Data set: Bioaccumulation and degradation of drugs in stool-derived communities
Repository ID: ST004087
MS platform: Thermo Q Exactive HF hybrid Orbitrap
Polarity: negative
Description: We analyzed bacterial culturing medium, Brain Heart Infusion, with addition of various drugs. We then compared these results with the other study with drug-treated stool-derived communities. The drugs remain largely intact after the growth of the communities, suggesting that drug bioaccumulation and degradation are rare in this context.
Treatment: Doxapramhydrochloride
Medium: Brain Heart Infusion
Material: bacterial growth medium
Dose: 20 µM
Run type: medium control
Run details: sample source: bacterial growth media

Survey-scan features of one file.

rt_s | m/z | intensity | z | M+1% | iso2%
163 | 369.043 | 1.4e6 | - | - | -
163 | 295.094 | 1.3e6 | - | - | -
163 | 182.057 | 6.9e5 | - | - | -
163 | 140.966 | 5.1e5 | - | - | -
163 | 349.162 | 4.1e5 | - | - | -
163 | 294.110 | 3.5e5 | - | - | -
163 | 372.105 | 3.0e5 | - | - | -
163 | 173.056 | 1.8e5 | - | - | -
163 | 513.268 | 1.6e5 | - | - | -
163 | 454.304 | 1.5e5 | - | - | -
163 | 129.936 | 1.4e5 | - | - | -
164 | 288.120 | 6.4e5 | 1 | 15 | -
164 | 115.087 | 2.1e5 | - | - | -
164 | 557.222 | 1.9e5 | - | - | -
164 | 217.083 | 1.8e5 | - | - | -
164 | 545.259 | 1.7e5 | - | - | -
164 | 113.006 | 1.6e5 | - | - | -
164 | 489.203 | 1.3e6 | 1 | 16 | -
164 | 811.422 | 8.8e5 | 1 | 52 | -
164 | 163.024 | 7.3e5 | - | - | -
164 | 385.137 | 6.2e5 | - | - | -
164 | 607.214 | 5.0e5 | - | - | -
164 | 569.295 | 3.8e5 | - | - | -
164 | 866.392 | 3.6e5 | 1 | 46 | -
164 | 263.107 | 3.3e5 | - | - | -
164 | 366.131 | 2.4e5 | - | - | -
164 | 357.178 | 2.3e5 | - | - | -
164 | 132.066 | 2.1e5 | - | - | -
164 | 448.242 | 1.6e5 | - | - | -
164 | 422.178 | 5.9e5 | - | - | -
164 | 456.210 | 4.6e5 | - | - | -
164 | 407.168 | 4.5e5 | - | - | -
164 | 514.252 | 4.3e5 | - | - | -
164 | 478.191 | 3.8e5 | - | - | -
164 | 336.121 | 3.7e5 | - | - | -
164 | 188.056 | 3.6e5 | - | - | -
164 | 330.094 | 3.0e5 | - | - | -
164 | 660.312 | 3.0e5 | - | - | -
164 | 470.189 | 2.6e5 | - | - | -
164 | 200.056 | 2.2e5 | - | - | -
164 | 470.226 | 1.9e5 | - | - | -
164 | 321.049 | 1.8e5 | - | - | -
164 | 420.199 | 1.7e5 | - | - | -
164 | 526.252 | 1.6e5 | - | - | -
164 | 494.199 | 1.5e5 | - | - | -
164 | 289.104 | 1.5e5 | - | - | -
164 | 204.088 | 1.4e5 | - | - | -
164 | 91.051 | 1.3e5 | - | - | -
165 | 543.279 | 1.2e6 | 1 | 31 | -
165 | 413.070 | 1.2e6 | 1 | 15 | -
165 | 308.125 | 7.8e5 | - | - | -
165 | 317.098 | 6.7e5 | - | - | -
165 | 371.121 | 6.1e5 | - | - | -
165 | 357.251 | 4.4e5 | - | - | -
165 | 241.131 | 4.3e5 | - | - | -
165 | 417.199 | 3.7e5 | - | - | -
165 | 296.102 | 3.6e5 | - | - | -
165 | 216.099 | 3.3e5 | - | - | -
165 | 476.215 | 3.2e5 | - | - | -
165 | 160.061 | 3.2e5 | - | - | -
165 | 459.210 | 3.0e5 | - | - | -
165 | 410.106 | 3.0e5 | - | - | -
165 | 360.051 | 2.7e5 | - | - | -
165 | 267.072 | 2.5e5 | - | - | -
165 | 355.163 | 2.3e5 | - | - | -
165 | 295.006 | 1.6e5 | - | - | -
165 | 414.272 | 1.6e5 | - | - | -
165 | 405.199 | 1.4e5 | - | - | -
165 | 374.119 | 3.5e5 | - | - | -
165 | 566.752 | 2.9e5 | - | - | -
165 | 359.194 | 2.5e5 | - | - | -
165 | 541.263 | 2.5e5 | - | - | -
165 | 197.012 | 2.3e5 | - | - | -
165 | 324.120 | 2.3e5 | - | - | -
165 | 213.088 | 2.0e5 | - | - | -
165 | 343.126 | 2.0e5 | - | - | -
165 | 314.136 | 1.9e5 | - | - | -
165 | 351.141 | 1.9e5 | - | - | -
165 | 507.158 | 1.5e5 | - | - | -
166 | 210.088 | 1.2e6 | - | - | -
166 | 209.066 | 1.2e6 | - | - | -
166 | 685.320 | 1.0e6 | 2 | 67 | -
166 | 746.356 | 6.3e5 | 1 | 35 | -
166 | 341.109 | 4.6e5 | - | - | -
166 | 560.258 | 4.5e5 | 1 | 35 | -
166 | 506.274 | 3.6e5 | - | - | -
166 | 275.125 | 2.3e5 | - | - | -
166 | 657.322 | 2.2e5 | - | - | -
166 | 343.235 | 2.2e5 | - | - | -
166 | 355.235 | 1.9e5 | - | - | -
166 | 632.205 | 1.4e5 | - | - | -
166 | 716.348 | 3.4e5 | - | - | -
166 | 455.102 | 1.7e5 | - | - | -
166 | 476.236 | 1.4e5 | - | - | -
166 | 521.210 | 1.3e5 | - | - | -
167 | 210.991 | 1.4e6 | - | - | -
167 | 284.136 | 1.2e6 | 1 | 12 | -
167 | 166.034 | 5.6e5 | - | - | -
167 | 270.121 | 5.2e5 | - | - | -
167 | 251.078 | 4.3e5 | - | - | -
167 | 444.210 | 3.9e5 | - | - | -
167 | 430.194 | 3.9e5 | - | - | -
167 | 420.235 | 2.6e5 | - | - | -
167 | 264.109 | 2.5e5 | - | - | -
167 | 307.115 | 2.1e5 | - | - | -
167 | 645.311 | 2.0e5 | - | - | -
167 | 325.017 | 1.9e5 | - | - | -
167 | 366.215 | 1.8e5 | - | - | -
167 | 583.201 | 1.7e5 | - | - | -
167 | 473.153 | 1.6e5 | - | - | -
167 | 357.105 | 1.5e5 | - | - | -
167 | 113.007 | 1.3e5 | - | - | -
167 | 224.023 | 6.8e5 | - | - | -
167 | 428.215 | 6.0e5 | - | - | -
167 | 500.237 | 3.4e5 | 1 | 32 | -
167 | 385.257 | 3.1e5 | - | - | -
167 | 691.236 | 2.9e5 | - | - | -
167 | 224.077 | 2.6e5 | - | - | -
167 | 452.179 | 2.2e5 | - | - | -
167 | 216.110 | 2.1e5 | - | - | -
167 | 168.981 | 1.7e5 | - | - | -
167 | 173.104 | 1.4e5 | - | - | -
168 | 229.083 | 1.2e6 | 1 | 12 | -
168 | 504.148 | 9.3e5 | 1 | 31 | -
168 | 387.189 | 8.9e5 | 1 | 18 | -
168 | 87.008 | 6.8e5 | - | - | -
168 | 320.173 | 5.3e5 | - | - | -
168 | 338.184 | 5.0e5 | - | - | -
168 | 572.116 | 4.5e5 | - | - | -
168 | 343.162 | 1.8e5 | - | - | -
168 | 278.088 | 1.6e5 | - | - | -
168 | 339.087 | 1.6e5 | - | - | -
168 | 75.525 | 1.5e5 | - | - | -
168 | 517.214 | 1.1e6 | 1 | 32 | -
168 | 188.104 | 6.0e5 | - | - | -
168 | 263.071 | 4.2e5 | - | - | -
168 | 353.183 | 3.1e5 | - | - | -
168 | 513.232 | 3.0e5 | - | - | -
168 | 185.006 | 2.1e5 | - | - | -
168 | 444.174 | 1.9e5 | - | - | -
168 | 379.136 | 1.8e5 | - | - | -
168 | 499.253 | 1.4e6 | 1 | 23 | -
168 | 74.024 | 1.4e6 | - | - | -
168 | 392.114 | 1.3e6 | 1 | 14 | -
168 | 253.131 | 1.0e6 | - | - | -
168 | 290.136 | 8.6e5 | - | - | -
168 | 304.152 | 8.1e5 | - | - | -
168 | 431.179 | 6.6e5 | 1 | 26 | -
168 | 72.008 | 5.7e5 | - | - | -
168 | 180.981 | 5.1e5 | - | - | -
168 | 106.039 | 4.2e5 | - | - | -
168 | 287.136 | 3.8e5 | - | - | -
168 | 447.210 | 3.7e5 | - | - | -
168 | 549.088 | 3.0e5 | - | - | -
168 | 315.168 | 2.9e5 | - | - | -
168 | 105.031 | 2.8e5 | - | - | -
168 | 303.083 | 2.5e5 | - | - | -
168 | 210.007 | 2.3e5 | - | - | -
168 | 435.236 | 2.2e5 | - | - | -
168 | 211.001 | 2.2e5 | - | - | -
168 | 381.153 | 1.5e5 | - | - | -
169 | 373.173 | 1.3e6 | 1 | 13 | -
169 | 403.149 | 1.0e6 | - | - | -
169 | 429.199 | 6.3e5 | - | - | -
169 | 389.168 | 6.0e5 | - | - | -
169 | 586.285 | 5.8e5 | - | - | -
169 | 238.987 | 5.7e5 | - | - | -
169 | 295.094 | 4.0e5 | - | - | -
169 | 325.053 | 3.8e5 | - | - | -
169 | 406.183 | 3.4e5 | - | - | -
169 | 445.194 | 3.2e5 | - | - | -
169 | 180.077 | 2.8e5 | - | - | -
169 | 658.306 | 2.5e5 | - | - | -
169 | 529.263 | 2.0e5 | - | - | -
169 | 306.083 | 2.0e5 | - | - | -
169 | 303.120 | 1.3e5 | - | - | -
169 | 87.008 | 9.8e5 | - | - | -
169 | 195.992 | 8.5e5 | - | - | -
169 | 246.109 | 8.4e5 | - | - | -
169 | 546.735 | 8.4e5 | - | - | -
169 | 279.018 | 6.1e5 | - | - | -
169 | 629.309 | 6.1e5 | - | - | -
169 | 604.248 | 5.4e5 | - | - | -
169 | 191.035 | 4.6e5 | - | - | -
169 | 399.054 | 4.6e5 | - | - | -
169 | 182.996 | 4.3e5 | - | - | -
169 | 88.987 | 4.1e5 | - | - | -
169 | 365.157 | 3.8e5 | - | - | -
169 | 335.146 | 3.4e5 | - | - | -
169 | 262.057 | 3.0e5 | - | - | -
169 | 260.039 | 1.6e5 | - | - | -
169 | 144.029 | 1.5e5 | - | - | -
169 | 115.039 | 1.4e5 | - | - | -
169 | 111.029 | 1.4e5 | - | - | -
170 | 280.104 | 1.3e6 | 1 | 17 | -
170 | 183.970 | 1.2e6 | - | - | -
170 | 138.984 | 1.2e6 | - | - | -
170 | 201.981 | 7.8e5 | - | - | -
170 | 315.081 | 7.7e5 | - | - | -
170 | 145.551 | 6.4e5 | - | - | -
170 | 146.542 | 6.1e5 | - | - | -
170 | 293.099 | 6.1e5 | - | - | -
170 | 502.216 | 5.9e5 | - | - | -
170 | 111.019 | 5.7e5 | - | - | -
170 | 383.115 | 5.4e5 | - | - | -
170 | 297.086 | 5.2e5 | - | - | -
170 | 95.024 | 4.6e5 | - | - | -
170 | 345.050 | 4.1e5 | - | - | -
170 | 405.071 | 3.9e5 | - | - | -
170 | 132.042 | 3.7e5 | - | - | -
170 | 419.131 | 3.3e5 | - | - | -
170 | 132.923 | 3.1e5 | - | - | -
170 | 303.962 | 2.8e5 | - | - | -
170 | 364.119 | 2.0e5 | - | - | -
170 | 266.089 | 1.6e5 | - | - | -
170 | 403.184 | 1.6e6 | - | - | -
170 | 417.163 | 1.0e6 | - | - | -
170 | 220.083 | 1.0e6 | - | - | -
170 | 374.168 | 8.7e5 | - | - | -
170 | 191.007 | 7.2e5 | - | - | -
170 | 193.035 | 6.7e5 | - | - | -
170 | 253.014 | 5.1e5 | - | - | -
170 | 345.142 | 4.8e5 | - | - | -
170 | 393.995 | 4.5e5 | - | - | -
170 | 85.028 | 4.1e5 | - | - | -
170 | 443.080 | 3.5e5 | - | - | -
170 | 94.994 | 3.5e5 | - | - | -
170 | 676.307 | 3.3e5 | - | - | -
170 | 474.221 | 2.9e5 | - | - | -
170 | 278.124 | 2.7e5 | - | - | -
170 | 198.991 | 2.1e5 | - | - | -
170 | 507.231 | 1.7e5 | - | - | -
170 | 248.078 | 1.5e5 | - | - | -
170 | 368.194 | 1.4e5 | - | - | -
170 | 239.077 | 1.4e6 | - | - | -
170 | 174.088 | 1.4e6 | - | - | -
170 | 89.023 | 6.7e5 | - | - | -
170 | 289.067 | 4.6e5 | - | - | -
170 | 602.196 | 4.6e5 | - | - | -
170 | 121.029 | 3.2e5 | - | - | -
170 | 267.072 | 2.6e5 | - | - | -
170 | 459.137 | 2.4e5 | - | - | -
170 | 387.237 | 2.0e5 | - | - | -
170 | 78.958 | 1.5e5 | - | - | -
171 | 191.071 | 1.0e6 | - | - | -
171 | 393.152 | 9.2e5 | - | - | -
171 | 343.210 | 8.5e5 | - | - | -
171 | 202.083 | 7.2e5 | - | - | -
171 | 456.210 | 6.5e5 | 1 | 35 | -
171 | 337.125 | 4.0e5 | - | - | -
171 | 324.168 | 3.3e5 | - | - | -
171 | 357.226 | 3.3e5 | - | - | -
171 | 190.035 | 3.1e5 | - | - | -
171 | 416.179 | 1.9e5 | - | - | -
171 | 711.405 | 1.8e5 | - | - | -
171 | 318.131 | 1.6e6 | 1 | 12 | -
171 | 171.006 | 9.4e5 | - | - | -
171 | 308.099 | 7.3e5 | - | - | -
171 | 276.120 | 6.7e5 | - | - | -
171 | 274.105 | 3.5e5 | - | - | -
171 | 343.235 | 3.3e5 | - | - | -
171 | 150.970 | 2.0e5 | - | - | -
171 | 474.185 | 1.5e5 | - | - | -
172 | 523.325 | 1.2e6 | 1 | 31 | -
172 | 511.098 | 6.5e5 | - | - | -
172 | 559.199 | 6.4e5 | - | - | -
172 | 293.049 | 4.9e5 | - | - | -
172 | 385.173 | 4.4e5 | - | - | -
172 | 235.076 | 4.2e5 | - | - | -
172 | 329.220 | 4.0e5 | - | - | -
172 | 215.033 | 3.0e5 | - | - | -
172 | 500.284 | 1.7e5 | - | - | -
172 | 210.991 | 1.4e6 | - | - | -
172 | 100.933 | 1.3e6 | - | - | -
172 | 377.086 | 1.1e6 | 1 | 14 | 35
172 | 545.184 | 1.1e6 | 1 | 27 | -
172 | 315.204 | 9.3e5 | 1 | 19 | -
172 | 701.275 | 5.5e5 | - | - | -
172 | 250.093 | 5.0e5 | - | - | -
172 | 415.231 | 5.0e5 | - | - | -
172 | 513.123 | 4.8e5 | - | - | -
172 | 473.163 | 3.6e5 | - | - | -
172 | 504.232 | 3.2e5 | - | - | -
172 | 537.168 | 3.0e5 | - | - | -
172 | 166.062 | 2.6e5 | - | - | -
172 | 168.042 | 2.4e5 | - | - | -
172 | 401.216 | 2.1e5 | - | - | -
172 | 533.137 | 2.1e5 | - | - | -
172 | 159.077 | 1.9e5 | - | - | -
172 | 475.131 | 1.8e5 | - | - | -
172 | 521.173 | 1.5e5 | - | - | -
172 | 319.115 | 1.5e5 | - | - | -
172 | 432.210 | 1.4e5 | - | - | -
172 | 341.109 | 1.4e6 | 1 | 13 | -
172 | 547.226 | 1.2e6 | 2 | 47 | -
172 | 589.210 | 1.0e6 | 1 | 27 | -
172 | 431.104 | 8.7e5 | 1 | 19 | -
172 | 354.178 | 8.1e5 | 1 | 21 | -
172 | 558.216 | 7.7e5 | - | - | -
172 | 729.232 | 7.2e5 | - | - | -
172 | 228.064 | 6.7e5 | - | - | -
172 | 722.301 | 5.8e5 | 1 | 36 | -
172 | 459.045 | 5.7e5 | 1 | 23 | -
172 | 598.285 | 5.0e5 | - | - | -
172 | 401.168 | 3.9e5 | - | - | -
172 | 373.192 | 3.8e5 | - | - | -
172 | 173.926 | 3.6e5 | - | - | -
172 | 166.965 | 2.7e5 | - | - | -
172 | 600.300 | 2.5e5 | - | - | -
172 | 373.221 | 2.5e5 | - | - | -
172 | 122.072 | 2.4e5 | - | - | -
172 | 311.038 | 2.4e5 | - | - | -
172 | 358.173 | 2.2e5 | - | - | -
172 | 320.146 | 2.2e5 | - | - | -
172 | 618.236 | 2.0e5 | - | - | -
172 | 99.925 | 1.5e5 | - | - | -
173 | 414.200 | 3.9e5 | - | - | -
173 | 419.179 | 3.8e5 | - | - | -
173 | 167.997 | 3.4e5 | - | - | -
173 | 543.690 | 3.4e5 | - | - | -
173 | 396.189 | 2.5e5 | - | - | -
173 | 745.302 | 2.4e5 | - | - | -
173 | 404.187 | 2.4e5 | - | - | -
173 | 382.173 | 2.3e5 | - | - | -
173 | 416.252 | 2.0e5 | - | - | -
173 | 665.146 | 1.5e5 | - | - | -
173 | 114.055 | 1.5e5 | - | - | -
173 | 323.029 | 9.1e5 | - | - | -
173 | 433.194 | 9.1e5 | - | - | -
173 | 304.115 | 7.3e5 | - | - | -
173 | 544.226 | 5.1e5 | - | - | -
173 | 329.147 | 4.5e5 | - | - | -
173 | 460.205 | 4.3e5 | - | - | -
173 | 447.173 | 3.8e5 | - | - | -
173 | 587.268 | 3.4e5 | - | - | -
173 | 276.139 | 2.5e5 | - | - | -
173 | 420.236 | 1.9e5 | - | - | -
173 | 400.231 | 1.8e5 | - | - | -
173 | 422.178 | 1.7e5 | - | - | -
174 | 473.091 | 6.6e5 | - | - | -
174 | 253.131 | 5.8e5 | - | - | -
174 | 178.072 | 5.1e5 | - | - | -
174 | 677.338 | 4.6e5 | 1 | 34 | -
174 | 343.162 | 3.1e5 | - | - | -
174 | 206.067 | 3.1e5 | - | - | -
174 | 453.211 | 1.8e5 | - | - | -
174 | 547.289 | 1.6e5 | - | - | -
174 | 386.241 | 1.5e5 | - | - | -
174 | 115.003 | 1.0e6 | - | - | -
174 | 161.056 | 7.5e5 | - | - | -
174 | 87.008 | 7.3e5 | - | - | -
174 | 246.109 | 6.8e5 | - | - | -
174 | 537.063 | 6.4e5 | - | - | -
174 | 415.124 | 3.8e5 | - | - | -
174 | 185.056 | 3.6e5 | - | - | -
174 | 405.071 | 3.2e5 | - | - | -
174 | 301.044 | 2.5e5 | - | - | -
174 | 329.194 | 2.3e5 | - | - | -
174 | 236.023 | 2.1e5 | - | - | -
174 | 198.991 | 1.9e5 | - | - | -
174 | 140.011 | 1.8e5 | - | - | -
174 | 487.216 | 1.7e5 | - | - | -
174 | 114.019 | 6.5e5 | - | - | -
174 | 371.157 | 3.6e5 | - | - | -
174 | 133.027 | 3.5e5 | - | - | -
174 | 373.066 | 3.5e5 | - | - | -
174 | 178.884 | 3.3e5 | - | - | -
174 | 543.242 | 1.8e5 | - | - | -
174 | 71.013 | 1.7e5 | - | - | -
175 | 196.950 | 1.3e6 | - | - | -
175 | 483.294 | 9.5e5 | 1 | 28 | -
175 | 202.083 | 6.5e5 | - | - | -
175 | 257.126 | 5.2e5 | - | - | -
175 | 158.925 | 4.8e5 | - | - | -
175 | 308.162 | 4.6e5 | - | - | -
175 | 178.940 | 4.2e5 | - | - | -
175 | 197.895 | 3.6e5 | - | - | -
175 | 204.015 | 2.9e5 | - | - | -
175 | 581.271 | 2.8e5 | - | - | -
175 | 96.701 | 2.0e5 | - | - | -
175 | 469.135 | 1.9e5 | - | - | -
175 | 112.936 | 1.8e5 | - | - | -
175 | 412.883 | 1.5e5 | - | - | -
175 | 443.191 | 1.5e5 | - | - | -
175 | 186.965 | 1.4e5 | - | - | -
175 | 322.045 | 1.2e6 | - | - | -
175 | 342.143 | 8.3e5 | - | - | -
175 | 443.632 | 5.8e5 | 2 | 40 | -
175 | 420.021 | 4.5e5 | - | - | -
175 | 559.238 | 3.6e5 | - | - | -
175 | 257.114 | 3.4e5 | - | - | -
175 | 216.928 | 3.3e5 | - | - | -
175 | 401.108 | 3.2e5 | - | - | -
175 | 331.055 | 3.2e5 | - | - | -
175 | 264.147 | 3.0e5 | - | - | -
175 | 376.136 | 2.7e5 | - | - | -
175 | 355.103 | 1.9e5 | - | - | -
175 | 355.091 | 1.6e5 | - | - | -
176 | 303.131 | 7.8e5 | - | - | -
176 | 460.028 | 5.4e5 | - | - | -
